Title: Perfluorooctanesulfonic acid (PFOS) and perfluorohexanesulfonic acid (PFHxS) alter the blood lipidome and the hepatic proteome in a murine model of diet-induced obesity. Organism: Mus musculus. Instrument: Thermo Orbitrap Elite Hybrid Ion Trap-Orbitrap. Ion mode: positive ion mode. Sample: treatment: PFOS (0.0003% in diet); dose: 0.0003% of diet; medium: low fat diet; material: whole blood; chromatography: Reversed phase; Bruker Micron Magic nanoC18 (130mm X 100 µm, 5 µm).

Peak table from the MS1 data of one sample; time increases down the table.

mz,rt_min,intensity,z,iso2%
434.275,26.87,7.6e2,-,-
566.071,26.87,7.2e2,-,-
516.289,26.89,1.2e3,-,-
754.927,26.89,8.1e2,-,-
537.245,26.89,7.9e2,-,-
395.080,26.89,7.7e2,-,-
732.830,26.92,7.1e2,-,-
523.140,26.95,8.8e2,-,-
598.129,26.95,7.5e2,-,-
713.325,26.95,7.4e2,-,-
590.867,26.99,2.4e3,2,-
582.353,26.99,2.4e3,2,-
774.462,26.99,9.8e2,-,-
415.273,26.99,9.4e2,-,-
510.634,27.01,2.6e3,3,-
599.380,27.01,1.3e3,-,-
604.335,27.01,7.4e2,-,-
516.310,27.04,2.0e3,3,-
765.447,27.04,1.2e3,2,-
601.857,27.04,1.1e3,-,-
431.092,27.07,2.9e3,-,-
532.616,27.07,1.3e3,-,-
521.985,27.07,1.0e3,3,-
517.962,27.07,9.8e2,3,-
529.313,27.07,9.2e2,-,-
523.637,27.07,8.2e2,3,-
441.072,27.14,1.2e3,-,-
685.845,27.14,8.1e2,-,-
420.319,27.14,7.1e2,-,-
625.236,27.16,9.8e2,-,-
481.064,27.16,7.6e2,-,-
1053.773,27.16,7.5e2,-,-
669.173,27.19,4.1e3,-,-
688.198,27.19,1.1e3,-,-
597.152,27.19,1.1e3,-,-
543.100,27.19,8.3e2,-,-
551.921,27.19,7.6e2,-,-
577.126,27.21,1.4e4,-,-
651.145,27.21,4.2e3,-,-
689.158,27.21,2.1e3,-,-
